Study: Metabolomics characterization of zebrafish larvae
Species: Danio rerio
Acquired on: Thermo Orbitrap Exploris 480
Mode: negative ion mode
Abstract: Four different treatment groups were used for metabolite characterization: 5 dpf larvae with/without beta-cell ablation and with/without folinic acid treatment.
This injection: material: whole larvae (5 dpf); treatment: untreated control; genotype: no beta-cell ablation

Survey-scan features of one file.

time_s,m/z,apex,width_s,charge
432,174.041,1.2e8,4,1
432,152.047,5.6e6,4,-
432,116.072,5.4e6,4,1
432,122.086,3.3e6,4,-
432,114.020,1.1e6,4,-
432,396.074,1.1e6,6,-
432,300.106,9.4e5,4,-
432,130.051,9.1e5,4,-
432,134.036,8.0e5,5,-
432,156.030,6.6e5,4,-
432,261.073,6.6e5,3,-
432,155.002,6.4e5,7,-
433,363.118,1.1e6,3,-
433,114.056,6.8e5,2,-
434,175.047,1.8e6,3,1
434,350.073,1.6e6,4,1
434,78.959,1.4e6,3,-
434,132.041,1.4e6,3,-
434,137.028,8.0e5,3,-
434,303.083,7.2e5,4,1
434,349.572,6.0e5,3,-
434,221.030,1.8e6,5,1
434,259.130,8.7e5,5,1
434,302.122,6.1e5,4,-
435,133.014,3.3e6,5,1
436,606.074,8.0e6,3,1
436,251.967,2.7e6,3,-
436,346.056,2.7e6,4,1
436,394.132,2.3e6,3,-
436,122.970,2.2e6,3,-
436,171.006,2.0e6,3,1
436,361.075,1.7e6,4,-
436,114.056,1.5e6,4,1
436,626.122,1.3e6,3,-
436,302.534,1.2e6,3,-
436,288.120,7.5e5,5,1
436,313.995,7.5e5,3,-
436,364.028,6.5e5,3,-
436,485.705,5.8e5,4,2
436,172.001,2.2e7,4,-
436,345.009,1.4e7,3,-
436,174.016,1.4e6,3,-
436,245.114,1.3e6,5,1
436,518.017,1.2e6,3,-
436,342.993,1.1e6,3,-
436,344.005,1.0e6,3,-
436,170.998,9.1e5,4,-
436,329.990,7.0e5,3,-
436,306.022,6.1e5,3,-
437,334.053,2.5e6,4,-
437,169.985,2.1e6,5,-
437,156.982,1.2e6,5,-
437,492.109,1.0e6,3,-
437,112.937,7.2e5,4,-
437,361.004,5.7e5,4,-
438,426.022,4.4e6,5,1
438,383.037,6.0e5,3,-
438,319.101,3.0e7,5,1
438,306.077,6.8e6,5,1
438,318.097,5.0e6,5,-
438,187.996,3.0e6,5,-
438,269.978,2.3e6,3,-
438,229.012,1.7e6,5,1
438,234.029,1.2e6,4,-
438,317.094,1.1e6,3,-
438,166.975,8.6e5,5,-
438,530.137,6.3e5,4,-
438,267.072,6.1e5,6,-
438,187.092,5.7e5,3,-
439,96.970,3.4e7,6,-
439,417.079,1.7e6,5,-
440,152.060,3.1e7,5,-
440,250.037,3.9e6,5,-
440,78.959,3.8e6,7,-
440,421.064,2.7e6,5,1
440,151.056,2.6e6,5,-
440,134.049,2.5e6,5,-
440,128.035,2.4e6,5,-
440,519.041,1.9e6,5,-
440,211.032,1.5e6,6,1
440,102.056,1.1e6,5,-
440,107.067,9.8e5,5,-
440,303.055,7.6e5,5,-
441,158.925,5.8e5,5,-
442,146.046,1.6e7,5,1
442,244.023,3.2e6,5,1
442,103.040,2.5e6,5,-
442,98.956,1.1e6,4,-
442,302.135,1.1e8,4,1
442,210.028,3.2e7,5,-
442,400.113,2.3e7,5,1
442,301.132,2.2e7,4,-
442,176.936,2.0e7,9,-
442,320.062,2.0e7,5,1
442,284.125,1.2e7,4,-
442,308.006,8.5e6,5,1
442,283.053,6.8e6,5,-
442,277.033,6.1e6,4,1
442,513.171,4.9e6,3,-
442,405.983,4.5e6,5,-
442,300.128,4.4e6,4,-
442,185.076,3.1e6,5,-
442,179.056,2.9e6,6,1
442,418.029,2.7e6,3,1
442,192.018,2.4e6,6,-
442,198.106,1.8e6,4,-
442,228.082,1.7e6,6,-
442,240.051,1.6e6,5,1
442,565.048,1.5e6,5,1
442,222.062,1.4e6,7,-
442,611.148,1.1e6,3,-
442,239.131,1.0e6,4,-
442,582.092,1.0e6,5,-
442,299.125,9.7e5,4,-
442,96.972,9.6e5,6,-
442,512.168,9.6e5,3,-
442,398.106,8.9e5,5,-
442,503.959,7.9e5,5,-
442,617.018,6.8e5,4,-
442,231.082,5.9e5,5,-
442,89.024,5.9e5,8,-
443,283.121,1.9e6,4,-
444,96.960,4.4e7,3,-
444,194.946,3.4e7,9,1
444,78.959,1.2e7,6,-
444,194.937,1.1e7,5,-
444,399.110,4.1e6,5,-
444,98.956,1.9e6,3,-
444,620.719,1.8e6,6,-
444,196.933,6.1e5,5,-
445,96.970,1.1e8,3,1
445,132.030,4.8e6,3,1
445,292.923,4.8e6,7,-
445,88.988,7.8e5,4,-
446,619.716,8.3e5,5,-
447,505.988,2.1e7,3,1
447,267.058,5.8e6,3,-
447,426.022,4.3e6,3,1
447,345.009,4.3e6,3,-
447,521.007,1.7e6,3,-
447,690.152,1.4e6,3,-
447,365.036,1.3e6,3,-
447,312.464,1.2e6,3,2
447,289.033,1.2e6,3,-
447,620.217,1.2e6,6,-
447,284.978,1.1e6,4,2
447,414.019,1.1e6,3,-
447,788.128,1.1e6,3,-
447,255.126,1.1e6,3,-
447,254.913,1.1e6,3,-
447,760.078,9.2e5,3,-
447,662.102,8.8e5,3,-
447,363.020,8.7e5,5,-
447,252.491,8.6e5,5,-
447,540.054,6.2e5,2,-
447,603.965,6.0e5,3,-
447,334.112,5.9e5,3,-
447,334.066,5.9e5,3,-
447,263.475,5.7e5,3,-
448,259.022,6.6e6,7,1
448,265.043,3.8e6,5,-
448,174.947,3.7e6,9,-
448,482.961,2.3e6,5,1
448,357.000,1.6e6,4,1
448,196.895,7.9e5,5,-
448,493.984,6.5e5,5,-
448,217.083,6.2e5,3,-
448,133.014,1.4e6,5,-
448,402.995,1.1e6,6,1
451,305.069,7.1e6,4,2
451,318.093,5.8e6,4,-
451,611.144,3.7e6,3,1
451,88.040,3.7e6,3,-
451,637.194,2.8e6,3,1
451,311.581,2.3e6,4,-
451,317.592,2.1e6,4,1
451,203.067,1.5e6,4,1
451,636.191,1.2e6,3,-
451,624.169,1.1e6,3,1
451,306.066,6.4e5,3,2
451,317.090,6.2e5,4,-
451,271.034,8.1e5,5,1
451,481.977,7.4e5,5,1
452,275.125,1.5e6,4,1
453,96.970,1.7e7,4,-
453,88.040,9.3e6,2,1
453,130.062,6.1e6,3,1
453,167.092,5.4e6,5,-
453,92.048,3.7e6,3,-
453,103.040,3.7e6,4,-
453,173.093,3.3e6,5,1
453,88.988,9.5e5,4,-
453,228.039,8.6e5,5,1
454,191.020,1.6e7,8,1
454,197.040,8.2e5,7,-
454,521.983,6.9e5,6,-
455,243.099,2.9e6,5,1
457,74.025,1.6e6,2,1
457,242.080,8.8e5,3,-
457,354.072,6.4e5,3,-
